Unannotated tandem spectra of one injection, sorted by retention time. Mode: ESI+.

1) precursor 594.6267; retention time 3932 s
577.701 / 320
576.750 / 999
536.634 / 231
327.405 / 68
323.402 / 75
310.377 / 235
309.378 / 147
295.315 / 170
267.275 / 161
239.282 / 59

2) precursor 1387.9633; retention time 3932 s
1370.208 / 999
1309.970 / 436
1293.103 / 487
1215.152 / 645
952.302 / 356
867.748 / 389
812.643 / 744
692.646 / 322
429.381 / 524
325.133 / 458

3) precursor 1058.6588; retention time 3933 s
1041.243 / 54
1040.351 / 45
885.691 / 44
677.477 / 29
665.588 / 39
448.290 / 999
446.221 / 29
353.247 / 30
350.294 / 124
339.246 / 47

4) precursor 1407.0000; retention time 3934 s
1390.454 / 387
1389.478 / 999
1388.741 / 613
1313.346 / 318
1052.798 / 352
867.519 / 388
830.795 / 363
804.592 / 289
800.519 / 308
575.610 / 594

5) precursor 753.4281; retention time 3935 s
736.459 / 383
735.799 / 181
735.005 / 57
709.677 / 65
697.669 / 70
391.418 / 93
390.425 / 88
379.396 / 999
361.420 / 297
340.002 / 207

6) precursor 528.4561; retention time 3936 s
528.578 / 999
527.623 / 358

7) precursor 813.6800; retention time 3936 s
796.464 / 30
795.750 / 337
628.746 / 35
424.401 / 100
423.503 / 36
391.378 / 157
390.321 / 215
208.051 / 25
184.858 / 26
184.019 / 999

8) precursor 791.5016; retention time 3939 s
775.584 / 298
774.917 / 160
651.625 / 84
607.659 / 559
606.642 / 92
436.494 / 999
435.516 / 315
418.483 / 462
417.490 / 156
322.038 / 209

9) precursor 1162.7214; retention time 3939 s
1145.162 / 999
1144.315 / 386
1102.842 / 359
713.452 / 235
676.839 / 340
576.398 / 521
558.180 / 237
552.333 / 401
550.382 / 257
522.415 / 409

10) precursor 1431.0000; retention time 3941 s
1285.464 / 255
1162.466 / 221
871.794 / 192
857.688 / 999
855.745 / 312
843.552 / 512
839.561 / 297
827.125 / 393
756.589 / 201
351.312 / 193

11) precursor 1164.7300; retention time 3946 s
1147.153 / 531
1020.067 / 220
1002.885 / 255
604.747 / 286
562.525 / 999
560.548 / 285
552.461 / 232
540.500 / 372
538.590 / 367
507.506 / 205

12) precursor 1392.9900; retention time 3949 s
1376.672 / 820
1375.268 / 999
1333.527 / 319
1229.257 / 356
1198.916 / 506
1175.159 / 498
1080.306 / 474
983.904 / 481
845.372 / 339
732.110 / 310

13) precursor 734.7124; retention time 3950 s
717.787 / 103
716.891 / 180
716.081 / 59
699.809 / 50
676.702 / 264
674.673 / 24
658.689 / 177
593.532 / 41
185.040 / 55
183.991 / 999

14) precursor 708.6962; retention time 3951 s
691.732 / 59
690.806 / 999
689.953 / 34
672.807 / 67
663.659 / 79
652.665 / 23
650.659 / 107
632.790 / 44

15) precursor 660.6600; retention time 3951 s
642.775 / 999
641.829 / 270
630.768 / 141
629.769 / 46
294.341 / 68
293.348 / 170
292.356 / 130
266.300 / 63
265.308 / 184
264.310 / 156

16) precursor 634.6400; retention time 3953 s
616.636 / 120
284.285 / 81
283.283 / 224
282.279 / 153
268.300 / 241
266.275 / 351
265.272 / 999
264.269 / 766
253.272 / 120
252.269 / 107

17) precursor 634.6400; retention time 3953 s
617.641 / 56
616.743 / 999
615.936 / 189
604.761 / 141
603.813 / 28
283.318 / 31
282.336 / 31
266.289 / 130
265.311 / 357
264.317 / 268

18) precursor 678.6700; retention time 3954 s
662.668 / 24
661.653 / 252
660.783 / 999
659.483 / 36
643.753 / 28
642.733 / 20
620.814 / 86
618.695 / 21
184.119 / 38

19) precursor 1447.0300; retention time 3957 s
882.575 / 81
881.612 / 116
874.733 / 112
873.775 / 86
872.637 / 999
871.612 / 836
854.695 / 543
853.535 / 465
576.534 / 131
575.598 / 171

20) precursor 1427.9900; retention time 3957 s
853.628 / 339
852.588 / 785
851.613 / 999
850.659 / 480
849.694 / 199
833.595 / 134
578.683 / 175
577.710 / 339
576.685 / 252
575.742 / 150

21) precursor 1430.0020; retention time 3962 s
1413.767 / 687
1413.034 / 432
1412.293 / 999
1201.175 / 395
1175.407 / 513
851.730 / 749
837.598 / 625
827.146 / 415
808.195 / 444
801.669 / 435

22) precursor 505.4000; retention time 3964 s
488.528 / 999
417.286 / 138
393.416 / 293
379.467 / 230
365.422 / 256
309.382 / 193
281.198 / 157
193.139 / 357
151.112 / 269
123.130 / 196

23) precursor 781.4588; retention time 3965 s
764.404 / 307
763.344 / 37
407.399 / 999
389.448 / 444
339.993 / 138

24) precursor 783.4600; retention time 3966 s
766.510 / 643
765.737 / 569
724.621 / 522
723.559 / 898
409.461 / 795
408.474 / 646
407.435 / 999
392.409 / 531
391.413 / 544
389.414 / 512

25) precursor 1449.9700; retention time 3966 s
903.699 / 72
877.607 / 200
875.623 / 999
874.965 / 55
849.627 / 941
847.604 / 207
603.711 / 90
601.663 / 404
575.580 / 378
573.641 / 77

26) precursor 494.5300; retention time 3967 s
477.555 / 208
476.492 / 626
448.660 / 66
439.411 / 999
434.531 / 81
270.339 / 62

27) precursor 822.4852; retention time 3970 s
805.798 / 283
763.736 / 999
762.825 / 233
699.107 / 181
680.701 / 168
642.656 / 154
548.567 / 285
523.566 / 184
521.647 / 268
184.106 / 361

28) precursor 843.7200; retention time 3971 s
825.829 / 229
824.983 / 30
702.739 / 195
658.755 / 414
657.679 / 42
184.982 / 134
183.970 / 999

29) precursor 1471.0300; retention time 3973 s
1218.172 / 269
899.567 / 598
897.674 / 977
896.655 / 228
879.693 / 601
876.634 / 245
871.545 / 999
869.619 / 387
853.523 / 879
601.626 / 418

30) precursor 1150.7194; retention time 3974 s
1132.881 / 592
977.705 / 999
899.856 / 439
821.568 / 495
691.512 / 409
665.591 / 617
561.432 / 432
457.363 / 700
429.277 / 629
325.325 / 549

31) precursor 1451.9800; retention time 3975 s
603.528 / 111
602.522 / 196
601.519 / 130
577.510 / 96
576.506 / 210
575.502 / 149
276.973 / 55
275.973 / 80
274.969 / 999
256.959 / 109

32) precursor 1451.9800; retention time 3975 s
877.603 / 639
876.601 / 999
875.585 / 563
851.558 / 415
850.586 / 939
849.608 / 696
848.568 / 244
602.619 / 338
576.592 / 315
575.591 / 280

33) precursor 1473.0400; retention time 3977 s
900.694 / 258
899.616 / 249
898.640 / 709
897.618 / 999
880.833 / 438
879.683 / 388
872.562 / 646
871.570 / 787
854.608 / 614
853.596 / 219

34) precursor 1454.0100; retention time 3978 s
879.677 / 851
878.611 / 615
877.637 / 545
876.708 / 265
865.559 / 379
852.715 / 327
851.724 / 999
850.663 / 378
603.587 / 287
577.676 / 280

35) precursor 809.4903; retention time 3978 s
792.645 / 63
791.804 / 211
790.930 / 64
766.610 / 249
753.851 / 49
751.669 / 55
750.645 / 999
749.745 / 105
626.652 / 112
184.083 / 49

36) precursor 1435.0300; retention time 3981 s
1417.628 / 785
1389.249 / 908
1042.126 / 562
972.844 / 800
873.897 / 582
841.539 / 671
835.701 / 999
821.448 / 542
615.623 / 550
601.811 / 579

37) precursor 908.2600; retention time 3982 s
361.026 / 333
360.029 / 302
359.028 / 665
355.070 / 326
299.062 / 563
285.009 / 603
239.095 / 415
225.043 / 656
221.084 / 647
149.045 / 999

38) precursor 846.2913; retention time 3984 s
355.070 / 153
299.062 / 472
295.103 / 331
281.051 / 289
239.095 / 709
225.043 / 942
221.084 / 999
184.073 / 650
167.056 / 203
149.045 / 572

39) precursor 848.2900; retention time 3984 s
299.062 / 460
295.103 / 291
281.052 / 222
239.095 / 698
227.039 / 240
225.043 / 980
222.085 / 227
221.084 / 999
167.055 / 230
149.045 / 736

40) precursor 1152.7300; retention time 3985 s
1135.137 / 999
979.673 / 415
978.509 / 338
901.606 / 582
666.675 / 330
550.483 / 979
549.603 / 636
548.875 / 449
484.393 / 296
325.261 / 456

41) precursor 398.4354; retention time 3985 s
381.294 / 31
380.247 / 62
338.319 / 75
328.369 / 584
311.345 / 730
310.344 / 999
296.337 / 26

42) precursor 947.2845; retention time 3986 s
929.946 / 640
928.904 / 999
920.369 / 116
913.058 / 265
911.987 / 179
911.029 / 144
887.083 / 223
815.900 / 260
704.667 / 205
673.408 / 163

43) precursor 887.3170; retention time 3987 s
878.972 / 98
869.954 / 570
868.920 / 999
851.884 / 286
828.982 / 190
827.835 / 93
826.921 / 132
702.693 / 114
605.638 / 95
184.084 / 427

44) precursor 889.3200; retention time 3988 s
881.045 / 326
871.986 / 792
871.031 / 999
853.887 / 565
852.771 / 271
830.921 / 389
829.963 / 330
758.766 / 480
532.608 / 291
531.628 / 387

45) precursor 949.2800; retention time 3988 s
932.975 / 374
931.995 / 282
931.045 / 999
914.024 / 153
889.067 / 143
863.853 / 146
844.002 / 129
817.764 / 227
578.706 / 132
577.613 / 219

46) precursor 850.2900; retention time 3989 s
241.092 / 330
239.095 / 521
227.039 / 564
226.043 / 294
225.043 / 999
223.081 / 391
222.085 / 374
221.085 / 749
167.055 / 322
149.045 / 798

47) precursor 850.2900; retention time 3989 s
833.181 / 980
576.590 / 505
371.163 / 999
370.121 / 524
369.182 / 603
297.107 / 757
296.091 / 485
295.103 / 622
223.081 / 539
221.061 / 674

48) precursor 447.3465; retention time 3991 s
431.252 / 32
429.268 / 33
307.291 / 323
289.098 / 999
149.030 / 38
141.040 / 526
99.060 / 138
85.063 / 158

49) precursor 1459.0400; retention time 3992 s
1441.383 / 635
1440.500 / 824
885.665 / 678
884.750 / 751
871.728 / 998
868.621 / 666
844.561 / 497
802.172 / 527
607.851 / 473
575.663 / 999

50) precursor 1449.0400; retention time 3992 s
1431.403 / 828
876.611 / 843
875.574 / 870
874.551 / 976
856.564 / 461
849.585 / 628
848.529 / 403
847.569 / 999
601.663 / 878
575.664 / 947

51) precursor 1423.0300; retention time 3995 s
876.756 / 221
875.676 / 252
850.635 / 633
849.569 / 937
848.603 / 890
847.529 / 999
576.721 / 198
575.694 / 366
574.602 / 202
573.845 / 198

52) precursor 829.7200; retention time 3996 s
811.830 / 543
770.764 / 29
769.958 / 22
688.772 / 295
644.712 / 45
573.628 / 36
185.044 / 48
184.076 / 999

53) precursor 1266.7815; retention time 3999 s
1251.114 / 269
1250.268 / 513
1249.506 / 999
1181.145 / 235
905.829 / 431
681.521 / 561
667.531 / 468
665.501 / 354
663.484 / 652
662.404 / 335

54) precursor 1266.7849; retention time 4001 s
1249.351 / 999
1248.588 / 310
1235.013 / 312
1206.817 / 394
1020.239 / 259
1003.336 / 246
928.909 / 291
718.876 / 265
706.782 / 276
660.462 / 268

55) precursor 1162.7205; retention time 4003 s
1146.171 / 946
1145.174 / 553
990.811 / 524
860.749 / 446
602.571 / 479
577.626 / 999
576.386 / 622
561.476 / 791
552.542 / 418
275.217 / 414

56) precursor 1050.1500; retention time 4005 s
526.584 / 491
525.581 / 999
524.577 / 510
296.331 / 21

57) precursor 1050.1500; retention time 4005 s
527.444 / 21
526.622 / 475
525.664 / 999
524.721 / 539
490.370 / 26

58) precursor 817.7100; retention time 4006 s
799.819 / 244
676.777 / 41
632.668 / 490
631.650 / 40
186.112 / 25
185.119 / 123
184.056 / 999

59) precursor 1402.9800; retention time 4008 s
1230.479 / 983
1130.562 / 981
1019.714 / 780
854.727 / 999
852.631 / 501
844.731 / 634
793.682 / 507
786.613 / 512
680.795 / 732
578.703 / 587

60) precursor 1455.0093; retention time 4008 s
881.768 / 282
880.656 / 846
879.738 / 610
878.604 / 665
852.700 / 639
851.685 / 999
850.689 / 394
605.746 / 478
577.629 / 373
576.646 / 316

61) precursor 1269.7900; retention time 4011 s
1252.274 / 999
1240.936 / 320
1212.433 / 307
909.854 / 310
746.796 / 316
667.658 / 972
666.716 / 354
658.626 / 326
612.390 / 366
585.285 / 297

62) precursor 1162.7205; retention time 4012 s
1145.330 / 999
1144.448 / 812
911.796 / 990
769.590 / 728
691.652 / 745
638.836 / 650
573.567 / 683
429.327 / 825
339.418 / 801
325.276 / 819

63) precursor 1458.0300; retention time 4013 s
1449.966 / 622
1440.356 / 999
1398.479 / 490
881.703 / 823
880.740 / 926
865.634 / 705
854.703 / 501
853.766 / 525
606.769 / 954
575.840 / 520

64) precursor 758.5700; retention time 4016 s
740.814 / 168
617.675 / 116
503.602 / 151
502.896 / 161
475.576 / 71
392.366 / 208
364.341 / 131
281.076 / 71
264.293 / 67
184.059 / 999

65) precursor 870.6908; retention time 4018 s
853.898 / 79
852.849 / 481
812.915 / 58
810.916 / 31
729.585 / 66
685.792 / 687
606.726 / 52
588.577 / 46
184.927 / 77
184.062 / 999

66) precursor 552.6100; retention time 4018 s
535.663 / 544
534.696 / 999
533.685 / 284
496.367 / 164
314.351 / 245
300.350 / 389
296.340 / 486

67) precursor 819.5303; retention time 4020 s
802.603 / 133
801.958 / 135
801.138 / 88
634.728 / 140
464.103 / 42
463.492 / 999
347.407 / 25
322.042 / 146
185.136 / 23
184.112 / 157

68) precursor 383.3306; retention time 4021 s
366.357 / 102
365.390 / 999
327.195 / 128
301.333 / 38
285.355 / 39
201.248 / 45
189.207 / 60
163.165 / 80
157.137 / 68
127.121 / 40

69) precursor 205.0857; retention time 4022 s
149.134 / 454
135.116 / 570
130.123 / 606
121.101 / 999

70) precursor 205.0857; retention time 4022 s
188.218 / 411
187.211 / 715
170.001 / 158
163.157 / 112
160.118 / 115
149.099 / 999
147.101 / 312
135.014 / 279
117.008 / 182
102.100 / 132

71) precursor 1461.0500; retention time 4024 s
1442.548 / 354
1329.478 / 344
886.859 / 560
885.729 / 999
884.962 / 369
869.806 / 403
858.653 / 325
857.725 / 450
576.719 / 559
575.672 / 424

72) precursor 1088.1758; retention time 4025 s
1070.094 / 416
564.711 / 618
532.391 / 215
527.381 / 783
524.609 / 999
504.428 / 298
490.419 / 402
477.328 / 431
476.323 / 791
448.370 / 474

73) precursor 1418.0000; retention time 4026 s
1400.668 / 999
1399.517 / 513
982.040 / 300
871.844 / 379
856.672 / 308
853.786 / 433
843.559 / 340
828.026 / 339
825.846 / 483
815.427 / 354

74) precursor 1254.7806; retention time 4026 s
1238.277 / 722
1082.883 / 707
1004.775 / 999
691.562 / 365
669.563 / 494
653.565 / 469
533.458 / 463
457.391 / 388
429.371 / 641
325.250 / 616

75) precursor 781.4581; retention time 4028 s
764.577 / 314
763.758 / 202
762.761 / 79
721.661 / 61
498.577 / 58
407.404 / 999
391.347 / 117
390.401 / 160
389.428 / 447
339.988 / 158

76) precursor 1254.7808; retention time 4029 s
1081.780 / 733
1003.690 / 648
795.593 / 374
769.387 / 353
691.488 / 379
637.444 / 631
561.499 / 376
483.411 / 599
429.381 / 999
325.253 / 955

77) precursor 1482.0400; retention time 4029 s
906.672 / 274
905.645 / 433
893.740 / 378
880.698 / 583
879.710 / 999
878.654 / 865
877.709 / 650
876.753 / 320
851.692 / 460
604.724 / 402

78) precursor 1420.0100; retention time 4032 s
1402.387 / 620
1401.241 / 559
1392.492 / 383
1377.389 / 556
1359.338 / 418
1270.464 / 381
1194.149 / 875
991.987 / 639
847.563 / 999
844.855 / 584

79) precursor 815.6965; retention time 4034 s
799.743 / 39
798.822 / 266
675.714 / 50
632.443 / 31
631.638 / 911
185.033 / 94
184.029 / 999

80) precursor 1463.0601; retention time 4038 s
1445.539 / 877
1402.504 / 422
889.690 / 279
888.613 / 942
887.688 / 999
876.697 / 524
862.655 / 691
860.826 / 426
859.657 / 598
575.708 / 932

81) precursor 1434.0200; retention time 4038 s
1425.074 / 259
1416.352 / 999
1374.251 / 439
1058.875 / 262
859.659 / 691
853.596 / 215
849.615 / 418
847.540 / 216
833.701 / 269
829.843 / 282

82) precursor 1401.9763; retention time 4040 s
1384.427 / 911
1383.470 / 482
1246.815 / 379
852.803 / 574
843.734 / 371
827.789 / 688
825.768 / 961
824.669 / 584
823.607 / 999
549.539 / 447

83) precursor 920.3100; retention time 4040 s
369.122 / 98
355.070 / 141
299.062 / 556
295.103 / 300
281.051 / 319
239.095 / 703
225.043 / 939
221.084 / 999
167.055 / 203
149.045 / 595

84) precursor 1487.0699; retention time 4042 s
1469.411 / 510
1468.602 / 344
1460.454 / 401
911.768 / 462
899.653 / 340
886.685 / 508
885.650 / 999
884.749 / 467
867.647 / 415
601.667 / 457

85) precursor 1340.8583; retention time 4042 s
1323.982 / 999
1288.494 / 344
1248.538 / 245
1076.123 / 223
966.895 / 309
793.772 / 388
739.754 / 469
738.681 / 246
730.868 / 257
718.167 / 318

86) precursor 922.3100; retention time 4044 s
299.062 / 413
295.103 / 224
281.051 / 213
239.095 / 658
225.043 / 999
223.081 / 192
222.085 / 247
221.084 / 944
167.055 / 202
149.045 / 663

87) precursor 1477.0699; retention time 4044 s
903.626 / 353
902.681 / 467
901.836 / 293
900.727 / 239
877.722 / 496
876.724 / 646
875.679 / 999
873.459 / 506
849.715 / 271
601.702 / 473

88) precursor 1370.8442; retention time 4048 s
1355.322 / 493
1354.524 / 999
1312.087 / 481
1298.968 / 583
1033.149 / 841
885.097 / 712
760.481 / 702
562.646 / 983
534.534 / 603
493.378 / 843

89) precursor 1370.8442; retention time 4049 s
1352.864 / 999
1127.313 / 421
1084.250 / 427
850.612 / 422
822.774 / 515
810.780 / 364
796.526 / 516
795.712 / 807
767.616 / 560
731.679 / 362

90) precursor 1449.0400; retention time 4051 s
1185.930 / 415
887.890 / 401
875.560 / 999
871.660 / 616
848.628 / 325
847.699 / 774
828.738 / 819
621.450 / 321
601.505 / 558
547.561 / 382

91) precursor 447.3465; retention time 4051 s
431.194 / 63
429.423 / 24
307.192 / 274
289.132 / 999
287.828 / 32
148.999 / 47
141.099 / 578
99.138 / 109
85.117 / 152

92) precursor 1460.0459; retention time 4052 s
1442.899 / 448
1425.327 / 346
1254.422 / 281
1007.372 / 371
956.239 / 293
885.672 / 999
875.760 / 450
638.870 / 267
578.769 / 340
575.705 / 646

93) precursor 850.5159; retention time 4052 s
832.695 / 883
815.854 / 184
791.795 / 999
790.835 / 272
667.814 / 117
577.772 / 178
576.676 / 713
535.528 / 129
311.238 / 121
283.230 / 130

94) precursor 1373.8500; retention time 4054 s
1356.415 / 999
1316.482 / 208
1313.496 / 419
1201.051 / 262
1035.457 / 233
825.632 / 193
760.637 / 449
702.946 / 243
565.613 / 345
308.260 / 288

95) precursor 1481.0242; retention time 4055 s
877.495 / 37
604.537 / 422
603.535 / 520
275.972 / 49
274.969 / 999
265.253 / 83
256.959 / 120
135.117 / 43
121.101 / 35
95.086 / 52

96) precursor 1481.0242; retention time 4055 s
905.688 / 34
879.594 / 41
878.620 / 724
877.654 / 999
876.732 / 41
860.672 / 42
859.544 / 44
850.609 / 27
604.618 / 257
603.639 / 403

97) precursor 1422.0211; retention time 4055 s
876.688 / 310
875.655 / 255
850.676 / 665
849.661 / 999
848.626 / 631
847.499 / 435
822.556 / 242
576.770 / 210
575.663 / 284
573.649 / 233

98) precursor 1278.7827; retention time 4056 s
1261.260 / 800
1260.286 / 345
968.754 / 416
718.595 / 794
704.752 / 292
692.622 / 388
691.484 / 367
676.609 / 515
668.634 / 358
666.596 / 999

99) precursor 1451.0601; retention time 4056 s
877.645 / 342
876.679 / 999
875.747 / 886
850.620 / 745
849.661 / 821
848.737 / 262
847.650 / 223
602.726 / 265
601.756 / 357
575.661 / 424

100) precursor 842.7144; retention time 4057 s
825.800 / 498
807.865 / 46
702.874 / 56
658.690 / 717
657.727 / 74
524.541 / 188
523.520 / 79
496.551 / 50
185.050 / 70
184.044 / 999

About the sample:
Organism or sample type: Homo sapiens
Acquired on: LTQ Orbitrap Velos
Study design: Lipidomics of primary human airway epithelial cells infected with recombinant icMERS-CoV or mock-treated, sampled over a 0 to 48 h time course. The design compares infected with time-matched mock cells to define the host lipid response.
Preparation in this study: MPLEx chloroform/methanol extraction of cells; lipid (organic) phase dried and analysed by reversed-phase LC-MS/MS on LTQ Orbitrap Velos, positive mode, HSS T3 column.
Material: primary human airway epithelial cells
Extract: MPLEx chloroform/methanol, lipid phase
Method: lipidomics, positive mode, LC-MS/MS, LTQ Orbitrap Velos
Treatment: icMERS-CoV infection
Time: 36 h
Title: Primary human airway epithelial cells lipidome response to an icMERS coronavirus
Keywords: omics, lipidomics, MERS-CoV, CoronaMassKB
